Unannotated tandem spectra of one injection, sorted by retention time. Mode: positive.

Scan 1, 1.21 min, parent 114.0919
97.060 ... 17
114.092 ... 100

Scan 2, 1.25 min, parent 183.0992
109.063 ... 13
125.061 ... 28
126.088 ... 13
142.039 ... 15
159.969 ... 20
163.971 ... 19
165.076 ... 14
166.092 ... 18
177.983 ... 14
183.099 ... 100

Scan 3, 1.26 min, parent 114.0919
86.051 ... 14
114.091 ... 100

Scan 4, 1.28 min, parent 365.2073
175.122 ... 27
183.069 ... 25
183.098 ... 39
188.041 ... 37
188.071 ... 100
189.073 ... 50
205.096 ... 96
206.097 ... 41
303.212 ... 28
345.078 ... 37

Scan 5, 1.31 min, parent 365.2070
146.058 ... 23
166.066 ... 12
170.026 ... 13
188.070 ... 100
205.097 ... 93
206.101 ... 27
207.060 ... 21
215.063 ... 14
314.134 ... 13
351.235 ... 14

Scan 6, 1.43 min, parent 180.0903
124.052 ... 100
125.054 ... 39
142.063 ... 51
142.146 ... 31
143.102 ... 30
150.947 ... 55
162.006 ... 63
162.089 ... 40
164.070 ... 51
171.083 ... 49

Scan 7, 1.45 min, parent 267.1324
164.117 ... 13
171.082 ... 14
183.115 ... 13
193.001 ... 15
222.189 ... 14
234.103 ... 14
245.054 ... 18
249.081 ... 18
259.043 ... 15
267.132 ... 100

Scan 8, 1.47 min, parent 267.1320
114.093 ... 27
115.039 ... 19
136.082 ... 18
154.085 ... 15
179.013 ... 20
183.107 ... 18
191.107 ... 16
221.125 ... 16
249.089 ... 19
267.130 ... 100

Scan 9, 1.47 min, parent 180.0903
96.060 ... 41
107.086 ... 27
120.035 ... 23
124.051 ... 100
126.054 ... 34
138.061 ... 23
142.060 ... 36
144.117 ... 37
163.095 ... 26
164.101 ... 19

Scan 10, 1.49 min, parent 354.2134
139.051 ... 15
139.115 ... 15
151.981 ... 15
181.073 ... 21
184.105 ... 14
209.124 ... 15
221.170 ... 14
304.180 ... 16
337.185 ... 16
354.215 ... 100

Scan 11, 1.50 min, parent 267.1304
109.093 ... 21
120.072 ... 18
125.097 ... 26
147.125 ... 19
163.110 ... 17
225.129 ... 16
231.030 ... 16
244.024 ... 16
248.238 ... 18
267.129 ... 100

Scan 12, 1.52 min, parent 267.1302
143.110 ... 11
171.083 ... 14
207.142 ... 13
229.106 ... 12
237.099 ... 12
246.044 ... 13
249.088 ... 14
249.127 ... 11
259.057 ... 12
267.130 ... 100

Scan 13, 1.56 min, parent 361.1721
120.085 ... 27
199.090 ... 25
217.063 ... 22
226.122 ... 25
230.111 ... 31
259.097 ... 22
282.142 ... 21
289.153 ... 31
345.127 ... 25
361.170 ... 100

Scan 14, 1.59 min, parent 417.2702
149.989 ... 32
158.117 ... 31
175.142 ... 65
181.057 ... 32
241.145 ... 34
243.126 ... 31
301.103 ... 31
322.026 ... 37
382.168 ... 30
417.270 ... 100

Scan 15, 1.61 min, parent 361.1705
116.071 ... 44
167.033 ... 29
176.104 ... 31
181.043 ... 34
230.109 ... 52
247.140 ... 50
285.118 ... 30
289.150 ... 63
307.841 ... 33
361.173 ... 100

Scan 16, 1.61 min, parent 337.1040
139.076 ... 25
180.101 ... 26
181.085 ... 34
183.096 ... 37
196.053 ... 28
207.142 ... 29
246.059 ... 27
277.055 ... 25
298.146 ... 27
337.102 ... 100

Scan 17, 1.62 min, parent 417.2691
84.080 ... 46
158.118 ... 28
175.148 ... 23
176.154 ... 22
286.171 ... 30
299.020 ... 23
304.189 ... 32
305.202 ... 22
354.108 ... 21
417.273 ... 100

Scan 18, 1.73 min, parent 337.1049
116.073 ... 27
130.040 ... 30
168.079 ... 27
181.062 ... 28
182.146 ... 28
219.116 ... 30
221.137 ... 30
225.114 ... 30
229.135 ... 30
337.104 ... 100

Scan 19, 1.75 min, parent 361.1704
113.042 ... 22
200.106 ... 22
209.094 ... 29
231.097 ... 32
272.125 ... 23
288.244 ... 29
316.200 ... 25
327.114 ... 22
344.146 ... 39
361.172 ... 100

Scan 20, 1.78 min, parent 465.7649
130.106 ... 32
136.075 ... 28
209.101 ... 34
229.160 ... 30
238.109 ... 38
249.157 ... 88
307.119 ... 38
397.288 ... 29
409.245 ... 31
465.768 ... 100

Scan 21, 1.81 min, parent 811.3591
183.108 ... 22
314.837 ... 22
341.915 ... 22
408.162 ... 23
508.247 ... 48
652.991 ... 23
713.255 ... 23
731.313 ... 32
807.351 ... 31
811.357 ... 100

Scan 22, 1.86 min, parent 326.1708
95.062 ... 13
110.068 ... 14
131.078 ... 17
181.084 ... 19
207.107 ... 20
209.092 ... 13
247.118 ... 21
252.053 ... 15
272.177 ... 12
326.173 ... 100

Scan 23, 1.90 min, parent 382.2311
119.051 ... 17
136.084 ... 19
138.092 ... 17
223.096 ... 37
229.078 ... 17
250.124 ... 20
257.073 ... 18
324.192 ... 19
380.197 ... 35
382.235 ... 100

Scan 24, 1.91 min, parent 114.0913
95.082 ... 8
114.091 ... 100

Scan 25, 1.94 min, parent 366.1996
86.099 ... 53
129.092 ... 37
171.067 ... 36
243.123 ... 32
257.165 ... 34
297.165 ... 32
305.689 ... 45
328.680 ... 37
344.204 ... 35
366.201 ... 100

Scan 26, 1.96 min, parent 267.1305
123.043 ... 9
136.075 ... 9
165.059 ... 11
180.115 ... 8
188.017 ... 8
202.176 ... 9
207.096 ... 8
229.096 ... 11
232.105 ... 9
267.131 ... 100

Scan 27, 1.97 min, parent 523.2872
179.084 ... 20
225.078 ... 19
226.154 ... 48
265.116 ... 31
341.225 ... 19
481.201 ... 20
484.014 ... 20
513.751 ... 33
516.503 ... 19
523.284 ... 100

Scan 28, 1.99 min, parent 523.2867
223.096 ... 11
226.155 ... 29
229.084 ... 19
249.087 ... 15
265.117 ... 22
271.088 ... 22
324.136 ... 14
426.211 ... 12
468.271 ... 11
523.291 ... 100

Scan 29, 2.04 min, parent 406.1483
104.072 ... 23
144.102 ... 17
151.030 ... 21
190.108 ... 15
199.113 ... 14
209.078 ... 14
261.112 ... 15
303.086 ... 100
304.094 ... 28
406.143 ... 19

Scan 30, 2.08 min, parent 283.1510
81.049 ... 14
100.075 ... 13
129.102 ... 14
133.083 ... 13
156.081 ... 12
176.998 ... 15
183.099 ... 20
200.184 ... 16
246.074 ... 12
283.151 ... 100

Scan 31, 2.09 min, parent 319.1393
83.055 ... 29
97.069 ... 42
100.053 ... 31
116.071 ... 26
147.053 ... 28
161.102 ... 30
300.198 ... 32
308.173 ... 38
317.127 ... 28
319.138 ... 100

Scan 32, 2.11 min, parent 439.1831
169.059 ... 19
223.090 ... 21
245.157 ... 19
252.103 ... 38
296.127 ... 22
324.122 ... 61
326.119 ... 19
350.229 ... 22
437.007 ... 20
439.185 ... 100

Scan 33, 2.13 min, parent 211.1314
112.089 ... 44
120.082 ... 100
122.068 ... 48
140.048 ... 48
146.055 ... 47
151.079 ... 41
153.063 ... 47
155.070 ... 42
163.044 ... 56
195.098 ... 44

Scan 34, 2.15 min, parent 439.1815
110.072 ... 36
120.080 ... 23
206.092 ... 32
238.103 ... 19
241.113 ... 20
253.093 ... 24
296.123 ... 39
324.118 ... 46
325.125 ... 19
439.183 ... 100

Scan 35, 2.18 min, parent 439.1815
110.072 ... 41
187.061 ... 24
206.090 ... 43
247.093 ... 17
296.124 ... 94
324.116 ... 18
325.123 ... 31
342.132 ... 23
362.135 ... 18
439.185 ... 100

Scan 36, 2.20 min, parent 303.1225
99.053 ... 17
120.082 ... 17
125.101 ... 17
137.060 ... 100
153.073 ... 20
156.053 ... 17
170.110 ... 17
242.089 ... 25
273.108 ... 22
289.845 ... 17

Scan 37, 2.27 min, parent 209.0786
99.059 ... 15
111.080 ... 13
123.034 ... 19
125.052 ... 17
178.060 ... 13
179.087 ... 13
192.050 ... 13
193.119 ... 13
194.057 ... 33
209.079 ... 100

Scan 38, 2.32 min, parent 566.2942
181.123 ... 9
211.109 ... 14
212.106 ... 11
239.147 ... 12
251.124 ... 21
290.157 ... 8
321.154 ... 14
357.228 ... 8
403.231 ... 24
566.292 ... 100

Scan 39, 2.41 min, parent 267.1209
100.079 ... 60
122.040 ... 64
133.106 ... 64
158.068 ... 62
166.138 ... 62
202.088 ... 66
211.064 ... 66
231.149 ... 64
249.152 ... 62
259.069 ... 100

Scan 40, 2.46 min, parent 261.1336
77.039 ... 25
123.080 ... 47
125.061 ... 22
151.067 ... 28
152.078 ... 28
174.094 ... 26
229.111 ... 32
243.121 ... 100
243.225 ... 30
244.114 ... 26

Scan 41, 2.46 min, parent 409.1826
124.040 ... 33
203.089 ... 25
225.096 ... 25
242.116 ... 26
278.164 ... 100
323.160 ... 27
330.190 ... 26
398.198 ... 26
407.191 ... 34
409.178 ... 47

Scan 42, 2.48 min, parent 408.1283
127.050 ... 27
166.054 ... 28
182.084 ... 33
186.113 ... 42
250.070 ... 100
251.073 ... 30
268.084 ... 47
269.084 ... 39
402.000 ... 29
408.133 ... 47

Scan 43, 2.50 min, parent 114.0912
113.087 ... 19
114.092 ... 100
114.115 ... 24
114.201 ... 8

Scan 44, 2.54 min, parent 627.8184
229.116 ... 14
253.092 ... 32
334.149 ... 11
352.160 ... 15
365.200 ... 13
390.733 ... 12
461.764 ... 12
504.290 ... 11
579.274 ... 12
627.822 ... 100

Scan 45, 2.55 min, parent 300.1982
99.043 ... 35
102.091 ... 57
115.038 ... 43
123.117 ... 59
153.087 ... 38
193.134 ... 100
202.107 ... 73
203.114 ... 40
216.119 ... 43
300.199 ... 76

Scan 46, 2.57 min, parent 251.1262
95.086 ... 23
97.029 ... 20
116.047 ... 22
133.046 ... 21
184.057 ... 28
192.105 ... 24
193.060 ... 21
207.058 ... 22
240.098 ... 22
251.125 ... 100

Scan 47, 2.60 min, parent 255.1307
81.071 ... 14
107.051 ... 17
120.078 ... 22
195.098 ... 100
195.128 ... 16
196.101 ... 14
219.107 ... 13
221.083 ... 17
233.101 ... 16
239.170 ... 16

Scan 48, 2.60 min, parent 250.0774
111.079 ... 38
114.093 ... 32
169.090 ... 35
189.090 ... 78
191.106 ... 100
192.102 ... 32
218.806 ... 49
232.099 ... 40
235.012 ... 39
247.097 ... 35

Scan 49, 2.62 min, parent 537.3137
156.078 ... 25
160.135 ... 68
161.136 ... 21
173.126 ... 20
229.155 ... 22
251.140 ... 21
267.157 ... 31
334.196 ... 100
335.199 ... 24
495.688 ... 18

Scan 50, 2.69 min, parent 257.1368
117.073 ... 11
164.116 ... 10
169.080 ... 10
175.075 ... 11
185.031 ... 11
193.078 ... 10
199.138 ... 12
219.015 ... 10
247.119 ... 12
257.136 ... 100

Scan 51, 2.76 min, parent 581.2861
159.078 ... 43
167.071 ... 39
187.070 ... 100
204.131 ... 48
268.089 ... 49
284.150 ... 47
303.202 ... 43
337.106 ... 44
390.240 ... 64
581.285 ... 66

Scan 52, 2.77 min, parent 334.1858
101.055 ... 4
113.062 ... 11
117.092 ... 5
160.138 ... 5
182.055 ... 7
241.181 ... 5
276.134 ... 5
298.121 ... 5
332.204 ... 4
334.185 ... 100

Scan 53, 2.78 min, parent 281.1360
97.067 ... 13
99.032 ... 13
111.048 ... 15
123.040 ... 14
132.035 ... 12
166.079 ... 19
167.089 ... 12
207.134 ... 12
212.995 ... 16
281.135 ... 100

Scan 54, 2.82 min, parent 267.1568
102.970 ... 14
137.134 ... 13
173.102 ... 22
179.119 ... 14
196.090 ... 14
201.008 ... 15
213.129 ... 13
231.137 ... 14
249.113 ... 16
267.156 ... 100

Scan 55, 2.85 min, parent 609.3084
288.054 ... 6
307.152 ... 15
351.172 ... 7
369.212 ... 8
410.681 ... 6
552.905 ... 7
605.331 ... 7
607.242 ... 9
607.293 ... 7
609.312 ... 100

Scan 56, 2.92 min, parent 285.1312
151.069 ... 20
169.080 ... 24
182.996 ... 20
191.071 ... 23
225.102 ... 20
267.076 ... 24
267.154 ... 21
269.146 ... 21
283.154 ... 36
285.133 ... 100

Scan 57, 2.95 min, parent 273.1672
107.088 ... 14
115.037 ... 15
120.089 ... 14
134.096 ... 16
178.092 ... 15
226.119 ... 13
230.164 ... 14
252.065 ... 15
255.166 ... 14
273.167 ... 100

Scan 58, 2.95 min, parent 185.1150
81.071 ... 6
123.115 ... 11
129.045 ... 12
149.098 ... 14
151.111 ... 9
153.024 ... 14
159.079 ... 15
167.107 ... 8
169.095 ... 9
185.113 ... 100

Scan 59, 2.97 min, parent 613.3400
113.061 ... 20
236.084 ... 22
267.162 ... 44
367.206 ... 33
369.223 ... 89
370.226 ... 29
479.171 ... 23
529.938 ... 26
543.815 ... 24
613.339 ... 100

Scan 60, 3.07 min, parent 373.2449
151.108 ... 35
162.066 ... 28
167.070 ... 72
175.080 ... 34
177.090 ... 74
192.144 ... 47
193.086 ... 100
209.155 ... 98
214.117 ... 35
221.117 ... 78

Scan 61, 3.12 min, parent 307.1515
84.045 ... 6
130.056 ... 7
191.151 ... 7
196.075 ... 6
209.155 ... 11
214.083 ... 7
280.139 ... 9
289.138 ... 12
305.138 ... 8
307.151 ... 100

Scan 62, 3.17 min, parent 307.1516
113.060 ... 33
120.083 ... 8
149.105 ... 6
166.088 ... 7
181.051 ... 5
225.098 ... 6
236.096 ... 7
268.105 ... 8
284.129 ... 7
307.152 ... 100

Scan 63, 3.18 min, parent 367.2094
107.083 ... 27
161.099 ... 19
165.092 ... 20
207.101 ... 23
232.125 ... 22
240.137 ... 20
304.085 ... 21
365.148 ... 25
365.194 ... 27
367.208 ... 100

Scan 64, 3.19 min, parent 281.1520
107.049 ... 89
109.104 ... 82
114.093 ... 86
121.065 ... 73
148.114 ... 77
153.019 ... 77
177.009 ... 86
209.080 ... 84
245.160 ... 100
271.093 ... 80

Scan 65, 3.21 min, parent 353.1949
99.077 ... 26
121.066 ... 27
175.149 ... 29
183.101 ... 28
203.142 ... 26
283.150 ... 29
290.062 ... 36
351.174 ... 100
351.210 ... 71
353.198 ... 72

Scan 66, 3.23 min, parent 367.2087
125.099 ... 13
147.043 ... 16
223.074 ... 13
229.165 ... 17
231.132 ... 13
315.777 ... 22
331.189 ... 15
349.197 ... 15
365.189 ... 21
367.209 ... 100

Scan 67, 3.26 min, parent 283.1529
83.088 ... 65
105.034 ... 72
166.091 ... 63
168.068 ... 72
184.035 ... 86
213.111 ... 77
237.083 ... 88
237.116 ... 100
247.172 ... 74
265.013 ... 70

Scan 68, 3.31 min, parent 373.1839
135.117 ... 3
197.117 ... 4
198.077 ... 4
231.120 ... 4
245.141 ... 3
287.142 ... 3
357.180 ... 3
359.204 ... 3
371.160 ... 5
373.183 ... 100

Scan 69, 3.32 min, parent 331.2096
99.083 ... 12
151.040 ... 14
182.076 ... 10
201.124 ... 8
211.066 ... 9
222.103 ... 9
255.119 ... 14
291.838 ... 10
329.188 ... 12
331.209 ... 100

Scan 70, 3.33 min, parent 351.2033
109.063 ... 62
113.060 ... 81
115.043 ... 60
121.104 ... 90
144.063 ... 79
189.144 ... 57
195.099 ... 100
223.078 ... 65
333.164 ... 76
339.060 ... 57

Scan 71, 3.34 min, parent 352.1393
120.080 ... 76
121.082 ... 32
198.090 ... 34
216.103 ... 58
217.103 ... 41
262.107 ... 100
322.102 ... 43
334.133 ... 41
342.106 ... 40
352.138 ... 41

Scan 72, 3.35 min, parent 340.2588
107.084 ... 50
127.087 ... 47
163.083 ... 47
166.077 ... 50
186.070 ... 49
210.150 ... 54
212.057 ... 54
321.165 ... 51
338.159 ... 79
340.261 ... 100

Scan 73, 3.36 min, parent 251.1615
117.092 ... 8
138.057 ... 7
151.074 ... 8
191.096 ... 7
206.076 ... 8
215.090 ... 7
232.139 ... 7
233.155 ... 8
233.208 ... 9
251.162 ... 100

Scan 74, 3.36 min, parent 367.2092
176.157 ... 9
251.126 ... 29
252.131 ... 14
284.094 ... 11
287.159 ... 11
290.093 ... 12
309.169 ... 15
349.199 ... 52
365.195 ... 31
367.211 ... 100

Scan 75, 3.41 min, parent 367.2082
125.101 ... 13
141.134 ... 14
161.054 ... 12
181.070 ... 15
251.125 ... 14
309.164 ... 21
310.008 ... 12
365.157 ... 14
365.196 ... 41
367.211 ... 100

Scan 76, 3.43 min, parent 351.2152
99.045 ... 9
101.059 ... 12
108.053 ... 9
120.081 ... 9
235.100 ... 17
262.110 ... 10
333.138 ... 12
333.201 ... 15
349.193 ... 10
351.214 ... 100

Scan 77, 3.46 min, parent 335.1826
114.031 ... 29
149.098 ... 27
167.080 ... 32
174.012 ... 30
284.187 ... 29
299.210 ... 26
300.088 ... 30
326.142 ... 34
333.096 ... 29
335.180 ... 100

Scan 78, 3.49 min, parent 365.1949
94.069 ... 13
163.120 ... 12
206.120 ... 11
288.186 ... 16
321.169 ... 14
349.208 ... 20
363.179 ... 22
363.206 ... 17
363.235 ... 11
365.194 ... 100

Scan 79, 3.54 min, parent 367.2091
83.100 ... 18
147.074 ... 17
171.116 ... 17
298.107 ... 20
331.186 ... 19
332.188 ... 28
351.244 ... 18
357.104 ... 20
365.194 ... 51
367.209 ... 100

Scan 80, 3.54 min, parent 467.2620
242.117 ... 19
273.111 ... 22
361.112 ... 22
399.147 ... 19
421.237 ... 24
448.248 ... 18
464.275 ... 22
465.213 ... 20
465.243 ... 42
467.257 ... 100

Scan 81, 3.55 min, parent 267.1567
85.063 ... 11
97.071 ... 14
173.112 ... 12
183.103 ... 13
189.130 ... 11
206.191 ... 11
219.216 ... 11
248.090 ... 16
265.101 ... 14
267.155 ... 100

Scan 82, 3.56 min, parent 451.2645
111.117 ... 13
200.167 ... 12
247.087 ... 12
309.163 ... 15
383.173 ... 14
407.257 ... 13
415.195 ... 14
435.274 ... 17
449.230 ... 27
451.265 ... 100

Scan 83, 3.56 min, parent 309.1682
125.099 ... 14
142.120 ... 14
177.057 ... 14
179.108 ... 16
229.065 ... 14
245.049 ... 16
273.121 ... 16
291.203 ... 20
292.230 ... 19
309.166 ... 100

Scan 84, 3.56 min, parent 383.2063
83.086 ... 44
209.153 ... 51
211.076 ... 44
247.089 ... 53
248.100 ... 55
290.213 ... 100
296.151 ... 52
366.193 ... 51
381.192 ... 60
381.222 ... 96

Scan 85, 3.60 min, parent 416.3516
145.137 ... 6
186.062 ... 7
211.168 ... 7
246.163 ... 7
307.162 ... 9
317.121 ... 6
379.247 ... 7
383.201 ... 7
401.163 ... 8
416.353 ... 100

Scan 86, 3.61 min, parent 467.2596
165.085 ... 21
225.078 ... 25
267.120 ... 20
327.179 ... 20
351.186 ... 22
449.764 ... 25
465.207 ... 38
465.245 ... 40
465.299 ... 40
467.262 ... 100

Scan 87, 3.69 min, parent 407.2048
181.059 ... 15
251.128 ... 27
252.130 ... 15
303.097 ... 16
347.190 ... 14
361.230 ... 14
373.186 ... 14
375.193 ... 15
405.189 ... 36
407.205 ... 100

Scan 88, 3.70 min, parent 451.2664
133.085 ... 25
201.163 ... 18
245.140 ... 27
246.134 ... 29
353.160 ... 18
427.184 ... 20
435.274 ... 21
449.229 ... 50
449.240 ... 44
451.268 ... 100

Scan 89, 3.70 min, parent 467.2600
149.064 ... 18
151.074 ... 16
191.143 ... 16
209.784 ... 28
232.114 ... 19
234.112 ... 16
235.119 ... 29
268.151 ... 19
465.249 ... 62
467.264 ... 100

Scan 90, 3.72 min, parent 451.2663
207.104 ... 19
241.071 ... 19
245.138 ... 35
263.143 ... 24
361.654 ... 20
393.178 ... 22
433.260 ... 27
449.214 ... 52
449.251 ... 56
451.267 ... 100

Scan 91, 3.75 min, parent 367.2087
143.071 ... 15
181.121 ... 16
195.099 ... 63
198.085 ... 19
216.043 ... 16
307.146 ... 15
349.111 ... 17
351.224 ... 21
365.193 ... 25
367.209 ... 100

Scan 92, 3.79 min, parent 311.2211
100.074 ... 32
127.076 ... 31
133.101 ... 44
171.120 ... 34
193.155 ... 39
209.118 ... 47
264.083 ... 31
275.197 ... 40
293.208 ... 100
309.172 ... 35

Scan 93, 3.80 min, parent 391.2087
146.095 ... 32
149.022 ... 37
229.114 ... 32
251.127 ... 32
264.166 ... 31
271.067 ... 32
389.180 ... 45
389.205 ... 39
389.248 ... 50
391.209 ... 100

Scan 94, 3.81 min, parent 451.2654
109.028 ... 15
119.118 ... 14
151.081 ... 18
157.153 ... 14
249.148 ... 13
265.103 ... 13
390.209 ... 13
413.201 ... 16
449.244 ... 42
451.264 ... 100

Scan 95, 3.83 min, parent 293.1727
83.037 ... 34
129.065 ... 29
155.142 ... 31
191.106 ... 30
209.119 ... 98
212.092 ... 30
249.186 ... 37
253.090 ... 33
277.185 ... 35
293.171 ... 100

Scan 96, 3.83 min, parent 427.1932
179.076 ... 23
273.195 ... 23
276.137 ... 21
379.129 ... 27
389.227 ... 21
409.186 ... 21
417.728 ... 23
425.243 ... 46
425.277 ... 23
427.194 ... 100

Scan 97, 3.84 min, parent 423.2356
98.110 ... 65
182.091 ... 73
193.089 ... 65
213.110 ... 100
217.242 ... 65
225.109 ... 62
232.117 ... 63
361.225 ... 63
387.202 ... 70
421.214 ... 93

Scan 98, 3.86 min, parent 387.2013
81.071 ... 25
137.094 ... 27
160.141 ... 27
167.069 ... 47
179.105 ... 25
227.132 ... 34
247.097 ... 25
353.186 ... 25
385.221 ... 28
387.199 ... 100

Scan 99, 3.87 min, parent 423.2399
111.082 ... 49
209.079 ... 61
223.125 ... 48
225.105 ... 100
227.129 ... 86
261.072 ... 48
363.210 ... 48
375.038 ... 49
387.202 ... 91
421.218 ... 75

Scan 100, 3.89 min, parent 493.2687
189.113 ... 57
227.128 ... 38
245.141 ... 46
249.139 ... 38
265.138 ... 96
267.157 ... 73
305.162 ... 61
473.266 ... 45
491.263 ... 59
493.274 ... 100

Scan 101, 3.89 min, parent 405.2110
112.075 ... 36
125.097 ... 42
199.096 ... 48
217.108 ... 44
227.126 ... 60
245.141 ... 31
355.225 ... 45
373.221 ... 37
387.202 ... 100
388.208 ... 51

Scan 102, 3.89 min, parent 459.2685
121.063 ... 55
227.126 ... 51
233.048 ... 54
233.079 ... 100
246.169 ... 46
251.159 ... 89
328.145 ... 46
366.163 ... 49
376.100 ... 46
443.225 ... 54

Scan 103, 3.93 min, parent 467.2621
133.122 ... 31
165.087 ... 28
168.090 ... 31
265.139 ... 43
265.201 ... 35
324.149 ... 32
343.109 ... 29
449.201 ... 29
465.254 ... 74
467.261 ... 100

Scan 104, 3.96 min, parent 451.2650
101.057 ... 15
154.102 ... 14
180.064 ... 15
186.132 ... 17
193.083 ... 14
211.126 ... 16
221.127 ... 14
432.257 ... 14
449.252 ... 42
451.265 ... 100

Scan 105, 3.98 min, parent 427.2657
118.086 ... 12
119.088 ... 16
121.099 ... 14
191.077 ... 14
207.139 ... 17
238.114 ... 14
425.167 ... 13
425.198 ... 12
425.246 ... 20
427.267 ... 100

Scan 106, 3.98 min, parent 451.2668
209.092 ... 15
211.128 ... 20
227.129 ... 16
335.187 ... 25
393.221 ... 24
415.235 ... 21
431.238 ... 19
434.267 ... 16
449.247 ... 40
451.266 ... 100

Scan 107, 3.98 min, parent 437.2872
143.109 ... 26
167.066 ... 24
193.121 ... 24
262.129 ... 24
303.156 ... 29
324.081 ... 24
340.153 ... 23
435.234 ... 46
435.276 ... 42
437.286 ... 100

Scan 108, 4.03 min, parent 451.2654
156.104 ... 11
193.127 ... 12
245.138 ... 15
309.128 ... 12
335.180 ... 20
393.219 ... 16
431.246 ... 11
449.212 ... 16
449.251 ... 38
451.267 ... 100

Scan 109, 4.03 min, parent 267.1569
86.097 ... 14
109.065 ... 13
119.092 ... 12
151.030 ... 17
209.124 ... 12
209.161 ... 14
222.118 ... 13
249.158 ... 13
249.202 ... 16
267.160 ... 100

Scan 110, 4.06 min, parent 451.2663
151.111 ... 16
209.078 ... 50
245.142 ... 21
267.118 ... 27
335.182 ... 30
413.216 ... 21
431.252 ... 28
433.205 ... 29
448.292 ... 15
451.267 ... 100

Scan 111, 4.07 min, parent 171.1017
101.027 ... 23
107.088 ... 28
108.090 ... 31
109.103 ... 28
111.045 ... 19
117.069 ... 13
127.078 ... 21
135.087 ... 22
138.089 ... 27
171.104 ... 100

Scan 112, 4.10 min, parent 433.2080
149.059 ... 33
155.073 ... 60
173.077 ... 44
227.128 ... 100
245.138 ... 42
335.178 ... 33
389.183 ... 32
401.214 ... 69
413.219 ... 70
415.293 ... 31

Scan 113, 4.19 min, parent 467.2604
149.098 ... 52
167.076 ... 34
267.126 ... 44
277.153 ... 43
349.205 ... 39
351.174 ... 34
407.241 ... 35
447.231 ... 34
465.251 ... 62
467.264 ... 100

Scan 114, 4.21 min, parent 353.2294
101.061 ... 19
143.104 ... 19
161.107 ... 20
259.123 ... 29
268.184 ... 21
304.149 ... 23
334.166 ... 27
334.226 ... 34
351.214 ... 30
353.229 ... 100

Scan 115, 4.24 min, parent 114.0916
114.092 ... 100

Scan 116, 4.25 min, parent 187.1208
123.115 ... 13
142.089 ... 17
143.071 ... 11
143.111 ... 14
157.123 ... 15
168.061 ... 17
169.090 ... 11
171.142 ... 16
173.117 ... 15
187.120 ... 100

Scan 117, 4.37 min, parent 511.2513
189.101 ... 16
234.185 ... 17
245.139 ... 15
247.097 ... 15
267.118 ... 16
279.130 ... 15
509.231 ... 20
509.268 ... 20
509.289 ... 15
511.254 ... 100

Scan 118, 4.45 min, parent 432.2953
139.117 ... 38
193.083 ... 30
213.187 ... 30
228.133 ... 32
237.225 ... 38
243.162 ... 36
255.232 ... 100
377.245 ... 32
427.678 ... 33
430.295 ... 31

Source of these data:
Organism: Homo sapiens
MS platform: maXis
Time: Week 8
Method: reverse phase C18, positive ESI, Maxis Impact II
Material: skin swab, upper back
Clinical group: healthy
Title: Lululemon clothes study
Repository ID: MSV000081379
